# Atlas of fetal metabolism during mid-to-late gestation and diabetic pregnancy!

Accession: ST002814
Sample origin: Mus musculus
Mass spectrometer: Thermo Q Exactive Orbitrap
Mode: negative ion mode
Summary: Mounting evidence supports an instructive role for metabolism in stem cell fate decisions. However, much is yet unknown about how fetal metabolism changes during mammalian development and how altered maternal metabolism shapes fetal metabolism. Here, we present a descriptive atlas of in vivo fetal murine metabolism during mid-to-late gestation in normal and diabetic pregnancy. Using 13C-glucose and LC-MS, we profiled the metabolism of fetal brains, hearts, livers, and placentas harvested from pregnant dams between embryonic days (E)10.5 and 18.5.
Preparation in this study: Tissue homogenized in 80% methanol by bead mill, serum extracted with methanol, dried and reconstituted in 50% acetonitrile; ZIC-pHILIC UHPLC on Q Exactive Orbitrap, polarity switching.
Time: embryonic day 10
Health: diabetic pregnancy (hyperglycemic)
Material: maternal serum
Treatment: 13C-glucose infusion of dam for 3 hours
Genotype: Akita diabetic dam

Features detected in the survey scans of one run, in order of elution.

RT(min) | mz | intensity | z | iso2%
16.47 | 171.1376 | 4.7e4 | - | -
16.47 | 91.0385 | 4.0e4 | - | -
16.47 | 156.1013 | 3.0e4 | - | -
16.53 | 122.9617 | 3.5e5 | - | -
16.53 | 134.9838 | 1.7e5 | - | -
16.53 | 188.9723 | 1.4e5 | - | -
16.53 | 188.9009 | 1.4e5 | - | -
16.53 | 162.9511 | 9.3e4 | - | -
16.53 | 438.8633 | 8.7e4 | - | -
16.53 | 164.9536 | 6.2e4 | - | -
16.53 | 166.9264 | 6.1e4 | - | -
16.58 | 930.6856 | 5.6e5 | 1 | -
16.58 | 665.7757 | 5.3e5 | 1 | -
16.58 | 579.8073 | 4.6e5 | 1 | -
16.58 | 453.8480 | 3.2e5 | - | -
16.58 | 200.9558 | 2.7e5 | - | -
16.58 | 228.9562 | 2.1e5 | - | -
16.58 | 266.9281 | 2.0e5 | - | -
16.58 | 122.9475 | 1.9e5 | - | -
16.58 | 908.7019 | 1.6e5 | - | -
16.58 | 303.9076 | 1.5e5 | - | -
16.58 | 462.8660 | 1.5e5 | - | -
16.58 | 228.8832 | 1.4e5 | - | -
16.58 | 100.9698 | 1.3e5 | - | -
16.58 | 140.9703 | 1.1e5 | - | -
16.58 | 248.9956 | 8.7e4 | - | -
16.58 | 560.3135 | 8.3e4 | - | -
16.58 | 580.3096 | 8.1e4 | 2 | -
16.58 | 91.6372 | 6.1e4 | - | -
16.58 | 83.7239 | 5.3e4 | - | -
16.58 | 727.7754 | 4.7e4 | - | -
16.63 | 100.9730 | 5.5e5 | - | -
16.63 | 101.0106 | 5.4e5 | - | -
16.63 | 188.9467 | 5.4e5 | - | -
16.63 | 188.9638 | 5.4e5 | - | -
16.63 | 368.3820 | 5.2e5 | 2 | -
16.63 | 348.3859 | 5.0e5 | - | -
16.63 | 401.3678 | 4.8e5 | - | -
16.63 | 100.9940 | 3.9e5 | - | -
16.63 | 228.9652 | 3.8e5 | - | -
16.63 | 122.9696 | 3.0e5 | - | -
16.63 | 166.9321 | 2.7e5 | - | -
16.63 | 652.7863 | 2.5e5 | - | -
16.63 | 389.8754 | 2.4e5 | - | -
16.63 | 359.8901 | 2.3e5 | - | -
16.63 | 167.0123 | 2.3e5 | - | -
16.63 | 188.9492 | 2.2e5 | - | -
16.63 | 122.9720 | 2.2e5 | - | -
16.63 | 190.9534 | 2.1e5 | - | -
16.63 | 123.9999 | 2.1e5 | - | -
16.63 | 294.9530 | 1.9e5 | - | -
16.63 | 140.9582 | 1.8e5 | - | -
16.63 | 601.8026 | 1.7e5 | - | -
16.63 | 162.9357 | 1.7e5 | - | -
16.63 | 449.8588 | 1.7e5 | - | -
16.63 | 294.9156 | 1.6e5 | - | -
16.63 | 332.8994 | 1.5e5 | - | -
16.63 | 400.7800 | 1.5e5 | - | -
16.63 | 183.0235 | 1.4e5 | - | -
16.63 | 383.8871 | 1.4e5 | - | -
16.63 | 228.9767 | 1.3e5 | - | -
16.63 | 122.9562 | 1.3e5 | - | -
16.63 | 399.8821 | 1.3e5 | - | -
16.63 | 188.9239 | 1.2e5 | - | -
16.63 | 184.9922 | 1.2e5 | - | -
16.63 | 184.9749 | 1.2e5 | - | -
16.63 | 100.9775 | 9.5e4 | - | -
16.63 | 416.8970 | 9.4e4 | - | -
16.63 | 758.7485 | 9.2e4 | - | -
16.63 | 180.9246 | 7.6e4 | - | -
16.63 | 158.9870 | 7.3e4 | - | -
16.63 | 852.7088 | 7.0e4 | - | -
16.69 | 187.9538 | 5.0e5 | 1 | -
16.69 | 253.9260 | 4.6e5 | - | -
16.69 | 147.9611 | 4.2e5 | - | -
16.69 | 295.4040 | 3.8e5 | - | -
16.69 | 620.7803 | 3.7e5 | - | -
16.69 | 293.9184 | 3.5e5 | - | -
16.69 | 587.7941 | 2.9e5 | - | -
16.69 | 567.7986 | 2.7e5 | - | -
16.69 | 182.9872 | 2.6e5 | - | -
16.69 | 590.8114 | 2.6e5 | - | -
16.69 | 204.9691 | 2.6e5 | - | -
16.69 | 250.9387 | 2.5e5 | - | -
16.69 | 256.9256 | 2.1e5 | - | -
16.69 | 164.9765 | 2.1e5 | - | -
16.69 | 693.7599 | 1.9e5 | - | -
16.69 | 270.9777 | 1.9e5 | - | -
16.69 | 150.9608 | 1.7e5 | - | -
16.69 | 165.0129 | 1.4e5 | - | -
16.69 | 143.0309 | 1.4e5 | - | -
16.69 | 131.9662 | 1.2e5 | - | -
16.69 | 139.9924 | 1.1e5 | - | -
16.69 | 163.9925 | 1.1e5 | - | -
16.69 | 183.0278 | 9.7e4 | - | -
16.69 | 296.9173 | 9.2e4 | - | -
16.69 | 362.8898 | 8.7e4 | - | -
16.69 | 145.0199 | 8.7e4 | - | -
16.69 | 144.9547 | 8.6e4 | - | -
16.69 | 73.7257 | 8.4e4 | - | -
16.69 | 489.8513 | 7.5e4 | - | -
16.74 | 228.9693 | 5.6e5 | - | -
16.74 | 188.8678 | 5.2e5 | - | -
16.74 | 302.8894 | 5.2e5 | - | -
16.74 | 183.9824 | 5.1e5 | - | -
16.74 | 122.9706 | 4.7e5 | - | -
16.74 | 100.9566 | 4.6e5 | - | -
16.74 | 946.6596 | 4.5e5 | - | -
16.74 | 461.8351 | 4.5e5 | - | -
16.74 | 228.8376 | 3.9e5 | - | -
16.74 | 100.9873 | 3.6e5 | - | -
16.74 | 356.3728 | 3.4e5 | - | -
16.74 | 188.9066 | 3.1e5 | - | -
16.74 | 166.9798 | 3.0e5 | - | -
16.74 | 673.7627 | 2.9e5 | - | -
16.74 | 668.7600 | 2.7e5 | - | -
16.74 | 270.9414 | 2.4e5 | - | -
16.74 | 100.9805 | 2.3e5 | - | -
16.74 | 166.8980 | 2.2e5 | - | -
16.74 | 100.9717 | 2.1e5 | - | -
16.74 | 81.9894 | 2.0e5 | - | -
16.74 | 140.9318 | 1.9e5 | - | -
16.74 | 184.9946 | 1.8e5 | - | -
16.74 | 140.9953 | 1.7e5 | - | -
16.74 | 206.9820 | 1.5e5 | - | -
16.74 | 310.9346 | 1.5e5 | - | -
16.74 | 400.9565 | 1.5e5 | - | -
16.74 | 206.8692 | 1.5e5 | - | -
16.74 | 184.8992 | 1.4e5 | - | -
16.74 | 162.9027 | 1.4e5 | - | -
16.74 | 122.9854 | 1.3e5 | - | -
16.74 | 99.0411 | 1.2e5 | - | -
16.74 | 205.0055 | 1.2e5 | - | -
16.74 | 188.9148 | 1.1e5 | - | -
16.74 | 205.9645 | 1.1e5 | - | -
16.74 | 143.9898 | 1.0e5 | - | -
16.80 | 856.6697 | 5.4e5 | - | -
16.80 | 123.0028 | 4.5e5 | - | -
16.80 | 188.8708 | 3.6e5 | - | -
16.80 | 188.9449 | 3.5e5 | - | -
16.80 | 189.0083 | 3.2e5 | - | -
16.80 | 101.0113 | 3.2e5 | - | -
16.80 | 228.8956 | 3.1e5 | - | -
16.80 | 606.7857 | 3.1e5 | - | -
16.80 | 100.9880 | 3.0e5 | - | -
16.80 | 269.8998 | 2.7e5 | - | -
16.80 | 204.8354 | 2.6e5 | - | -
16.80 | 309.8923 | 2.6e5 | - | -
16.80 | 684.7333 | 2.4e5 | - | -
16.80 | 478.8394 | 2.1e5 | - | -
16.80 | 244.9471 | 2.0e5 | - | -
16.80 | 465.8325 | 1.6e5 | - | -
16.80 | 100.9974 | 1.5e5 | - | -
16.80 | 122.9751 | 1.3e5 | - | -
16.80 | 100.9897 | 1.3e5 | - | -
16.80 | 134.9715 | 1.3e5 | - | -
16.80 | 122.9462 | 1.2e5 | - | -
16.80 | 284.8972 | 1.2e5 | - | -
16.80 | 84.9891 | 1.2e5 | - | -
16.80 | 122.9580 | 1.1e5 | - | -
16.80 | 100.9917 | 7.9e4 | - | -
16.85 | 766.6794 | 5.1e5 | - | -
16.85 | 391.8410 | 4.8e5 | - | -
16.85 | 594.7438 | 4.7e5 | - | -
16.85 | 472.8309 | 4.5e5 | - | -
16.85 | 474.8040 | 3.3e5 | - | -
16.85 | 138.9581 | 2.8e5 | - | -
16.85 | 638.7335 | 2.8e5 | - | -
16.85 | 622.7591 | 2.7e5 | - | -
16.85 | 375.8427 | 2.6e5 | - | -
16.85 | 540.7755 | 2.4e5 | - | -
16.85 | 138.8963 | 2.3e5 | - | -
16.85 | 477.8089 | 2.2e5 | - | -
16.85 | 518.7938 | 1.8e5 | - | -
16.85 | 494.8140 | 1.7e5 | - | -
16.85 | 138.9445 | 1.6e5 | - | -
16.85 | 199.9556 | 1.6e5 | - | -
16.85 | 203.9279 | 1.4e5 | - | -
16.85 | 188.9201 | 1.1e5 | - | -
16.85 | 224.9206 | 1.0e5 | - | -
16.85 | 182.8632 | 9.7e4 | - | -
16.85 | 278.9275 | 7.6e4 | - | -
16.91 | 204.8815 | 3.3e5 | - | -
16.91 | 309.8712 | 3.2e5 | - | -
16.91 | 610.7172 | 3.1e5 | - | -
16.91 | 204.9219 | 3.0e5 | - | -
16.91 | 676.6892 | 3.0e5 | - | -
16.91 | 556.7493 | 3.0e5 | - | -
16.91 | 100.9579 | 2.9e5 | - | -
16.91 | 122.9310 | 2.8e5 | - | -
16.91 | 138.9233 | 2.6e5 | - | -
16.91 | 181.9459 | 2.6e5 | - | -
16.91 | 204.9901 | 2.5e5 | - | -
16.91 | 534.7675 | 2.4e5 | - | -
16.91 | 138.9339 | 2.2e5 | - | -
16.91 | 138.9841 | 2.2e5 | - | -
16.91 | 146.9847 | 2.1e5 | - | -
16.91 | 390.8479 | 1.8e5 | - | -
16.91 | 182.9041 | 1.7e5 | - | -
16.91 | 163.9351 | 1.5e5 | - | -
16.91 | 212.9567 | 1.4e5 | - | -
16.91 | 245.0076 | 1.2e5 | - | -
16.96 | 504.7537 | 5.0e5 | - | -
16.96 | 244.9301 | 4.3e5 | - | -
16.96 | 269.8790 | 4.0e5 | - | -
16.96 | 488.8057 | 3.6e5 | - | -
16.96 | 366.8671 | 3.3e5 | - | -
16.96 | 428.8036 | 2.9e5 | - | -
16.96 | 220.8519 | 2.2e5 | - | -
16.96 | 550.7414 | 2.1e5 | - | -
16.96 | 180.9505 | 1.3e5 | - | -
17.01 | 504.7798 | 5.3e5 | - | -
17.01 | 400.7879 | 5.2e5 | - | -
17.01 | 586.6992 | 4.1e5 | - | -
17.01 | 360.8344 | 3.9e5 | - | -
17.01 | 602.6730 | 3.1e5 | - | -
17.01 | 138.9568 | 3.1e5 | - | -
17.01 | 406.8219 | 3.0e5 | - | -
17.01 | 203.9068 | 2.9e5 | - | -
17.01 | 526.7610 | 2.9e5 | - | -
17.01 | 520.7271 | 2.7e5 | - | -
17.01 | 158.9485 | 2.7e5 | - | -
17.01 | 566.7154 | 2.2e5 | - | -
17.01 | 626.7172 | 2.0e5 | - | -
17.01 | 182.9561 | 1.8e5 | - | -
17.01 | 664.6726 | 1.7e5 | - | -
17.01 | 506.7773 | 1.7e5 | - | -
17.01 | 325.8448 | 1.5e5 | - | -
17.01 | 240.8946 | 1.4e5 | - | -
17.01 | 161.0017 | 1.3e5 | - | -
17.01 | 160.9397 | 1.3e5 | - | -
17.01 | 216.9295 | 1.0e5 | - | -
17.01 | 160.9625 | 5.6e4 | - | -
17.07 | 580.6912 | 5.2e5 | - | -
17.07 | 482.7333 | 4.8e5 | - | -
17.07 | 116.9908 | 4.0e5 | - | -
17.07 | 285.8527 | 3.9e5 | - | -
17.07 | 542.7354 | 3.6e5 | - | -
17.07 | 444.7775 | 3.2e5 | - | -
17.07 | 522.7513 | 3.1e5 | - | -
17.07 | 98.9469 | 3.0e5 | - | -
17.07 | 642.6910 | 2.2e5 | - | -
17.07 | 72.9746 | 2.1e5 | - | -
17.07 | 220.8484 | 2.1e5 | - | -
17.07 | 582.6891 | 2.1e5 | - | -
17.07 | 194.9064 | 2.1e5 | - | -
17.07 | 618.6467 | 2.1e5 | - | -
17.07 | 220.9198 | 1.9e5 | - | -
17.07 | 536.7006 | 1.8e5 | - | -
17.07 | 384.8399 | 1.7e5 | - | -
17.07 | 604.7355 | 1.6e5 | - | -
17.07 | 280.8487 | 1.6e5 | - | -
17.07 | 680.6468 | 1.5e5 | - | -
17.07 | 544.7333 | 1.5e5 | - | -
17.07 | 224.8821 | 1.5e5 | - | -
17.07 | 644.6898 | 1.4e5 | - | -
17.07 | 362.7938 | 1.4e5 | - | -
17.07 | 198.9792 | 1.2e5 | - | -
17.07 | 620.6448 | 1.2e5 | - | -
17.07 | 182.9009 | 1.0e5 | - | -
17.07 | 482.7970 | 1.0e5 | - | -
17.07 | 418.7602 | 9.5e4 | - | -
17.07 | 346.8200 | 9.1e4 | - | -
17.07 | 324.8382 | 8.1e4 | - | -
17.12 | 116.9433 | 5.6e5 | - | -
17.12 | 115.9739 | 4.9e5 | - | -
17.12 | 116.9543 | 4.8e5 | - | -
17.12 | 558.7090 | 4.8e5 | - | -
17.12 | 116.9535 | 4.5e5 | - | -
17.12 | 498.7072 | 4.4e5 | - | -
17.12 | 596.6649 | 4.0e5 | - | -
17.12 | 416.7619 | 3.9e5 | - | -
17.12 | 658.6652 | 3.4e5 | - | -
17.12 | 141.9720 | 3.3e5 | - | -
17.12 | 620.7094 | 3.2e5 | - | -
17.12 | 376.8081 | 3.2e5 | - | -
17.12 | 97.9822 | 2.6e5 | - | -
17.12 | 236.8474 | 2.3e5 | - | -
17.12 | 598.6632 | 2.3e5 | - | -
17.12 | 236.8182 | 2.0e5 | - | -
17.12 | 198.8717 | 1.9e5 | - | -
17.12 | 560.7071 | 1.9e5 | - | -
17.12 | 198.8941 | 1.8e5 | - | -
17.12 | 159.9637 | 1.7e5 | - | -
17.12 | 154.8918 | 1.7e5 | - | -
17.12 | 220.8000 | 1.6e5 | - | -
17.12 | 696.6212 | 1.5e5 | - | -
17.12 | 236.8498 | 1.5e5 | - | -
17.12 | 341.8186 | 1.4e5 | - | -
17.12 | 660.6631 | 1.4e5 | - | -
17.12 | 622.7075 | 1.3e5 | - | -
17.12 | 197.9198 | 1.3e5 | - | -
17.12 | 718.6023 | 1.2e5 | - | -
17.12 | 236.9580 | 1.2e5 | - | -
17.12 | 698.6191 | 1.1e5 | - | -
17.12 | 552.6749 | 1.1e5 | - | -
17.12 | 720.6650 | 1.1e5 | - | -
17.12 | 385.8083 | 1.0e5 | - | -
17.12 | 636.6178 | 9.9e4 | - | -
17.12 | 100.9630 | 9.5e4 | - | -
17.12 | 362.8583 | 9.5e4 | - | -
17.12 | 287.8509 | 9.1e4 | - | -
17.12 | 310.8371 | 8.8e4 | - | -
17.12 | 500.7057 | 7.5e4 | - | -
17.12 | 210.8804 | 7.4e4 | - | -
17.12 | 150.9454 | 6.3e4 | - | -
17.12 | 154.8949 | 5.5e4 | - | -
17.18 | 177.9298 | 5.5e5 | - | -
17.18 | 512.6827 | 5.5e5 | - | -
17.18 | 242.8937 | 5.0e5 | - | -
17.18 | 240.8561 | 5.0e5 | - | -
17.18 | 636.6834 | 4.5e5 | - | -
17.18 | 360.8603 | 4.4e5 | - | -
17.18 | 498.7718 | 4.0e5 | - | -
17.18 | 574.6827 | 3.4e5 | 1 | 64
17.18 | 301.8267 | 3.2e5 | - | -
17.18 | 514.6809 | 2.8e5 | - | -
17.18 | 340.8115 | 2.7e5 | - | -
17.18 | 674.6387 | 2.7e5 | - | -
17.18 | 612.6387 | 2.5e5 | - | -
17.18 | 160.9695 | 2.5e5 | - | -
17.18 | 432.7356 | 2.5e5 | - | -
17.18 | 638.6814 | 2.3e5 | - | -
17.18 | 392.7822 | 2.2e5 | - | -
17.18 | 160.8934 | 2.2e5 | - | -
17.18 | 598.7275 | 2.1e5 | - | -
17.18 | 72.9516 | 2.0e5 | - | -
17.18 | 160.9546 | 1.9e5 | - | -
17.18 | 440.7672 | 1.9e5 | - | -
17.18 | 174.9226 | 1.9e5 | - | -
17.18 | 72.9611 | 1.8e5 | - | -
17.18 | 134.9685 | 1.7e5 | - | -
17.18 | 634.6203 | 1.7e5 | - | -
17.18 | 401.7820 | 1.7e5 | - | -
17.18 | 378.7677 | 1.6e5 | - | -
17.18 | 676.6369 | 1.6e5 | - | -
17.18 | 159.0049 | 1.5e5 | - | -
17.18 | 202.9001 | 1.5e5 | - | -
17.18 | 500.7698 | 1.5e5 | - | -
17.18 | 614.6367 | 1.5e5 | - | -
17.18 | 296.8220 | 1.5e5 | - | -
17.18 | 196.9245 | 1.1e5 | - | -
17.18 | 158.9100 | 1.1e5 | - | -
17.18 | 179.9091 | 1.1e5 | - | -
17.18 | 712.5938 | 1.1e5 | - | -
17.18 | 182.9089 | 1.0e5 | - | -
17.18 | 302.8562 | 1.0e5 | - | -
17.18 | 219.8808 | 9.9e4 | - | -
17.18 | 240.8623 | 9.6e4 | - | -
17.18 | 600.7252 | 9.4e4 | - | -
17.18 | 540.7234 | 9.2e4 | - | -
17.18 | 354.8266 | 9.1e4 | - | -
17.18 | 650.5942 | 8.8e4 | - | -
17.18 | 478.7239 | 7.8e4 | - | -
17.18 | 119.0000 | 7.5e4 | - | -
17.18 | 758.6210 | 7.4e4 | - | -
17.18 | 97.9633 | 7.2e4 | - | -
17.18 | 160.9197 | 7.1e4 | - | -
17.18 | 734.5755 | 6.8e4 | - | -
17.18 | 115.0150 | 6.7e4 | - | -
17.18 | 114.9786 | 6.7e4 | - | -
17.18 | 363.8270 | 6.7e4 | - | -
17.18 | 714.5928 | 6.4e4 | - | -
17.18 | 760.6199 | 6.2e4 | - | -
17.18 | 497.7401 | 6.1e4 | - | -
17.18 | 516.6789 | 6.0e4 | - | -
17.18 | 698.6830 | 5.8e4 | - | -
17.18 | 150.9578 | 5.5e4 | - | -
17.18 | 202.9060 | 4.8e4 | - | -
17.18 | 652.5923 | 4.6e4 | - | -
17.18 | 872.4877 | 4.5e4 | - | -
17.23 | 160.9421 | 1.7e5 | - | -
17.23 | 116.9755 | 1.5e5 | - | -
17.23 | 116.9492 | 1.3e5 | - | -
17.23 | 154.9083 | 1.2e5 | - | -
17.23 | 736.6390 | 1.1e5 | - | -
17.23 | 116.9651 | 1.0e5 | - | -
17.23 | 116.9478 | 1.0e5 | - | -
17.23 | 516.7174 | 8.1e4 | - | -
17.23 | 202.9165 | 7.3e4 | - | -
17.23 | 314.8496 | 6.8e4 | - | -
17.23 | 517.7168 | 6.7e4 | - | -
17.23 | 259.8778 | 5.9e4 | - | -
17.23 | 176.9373 | 5.8e4 | - | -
17.23 | 203.9111 | 4.9e4 | - | -
17.23 | 160.9347 | 4.8e4 | - | -
17.29 | 116.9715 | 5.4e5 | - | -
17.29 | 116.9920 | 4.1e5 | - | -
17.29 | 232.9038 | 1.3e5 | - | -
17.29 | 160.9546 | 1.2e5 | - | -
17.29 | 194.9478 | 1.1e5 | - | -
17.29 | 154.9646 | 9.6e4 | - | -
17.29 | 121.9652 | 5.4e4 | - | -
17.29 | 162.9588 | 4.5e4 | - | -
17.29 | 124.9641 | 4.2e4 | - | -
17.29 | 134.9238 | 3.7e4 | - | -
17.35 | 72.9749 | 2.2e5 | - | -
17.35 | 266.0096 | 4.8e4 | - | -
17.35 | 160.9576 | 3.8e4 | - | -
17.41 | 116.9455 | 2.4e5 | - | -
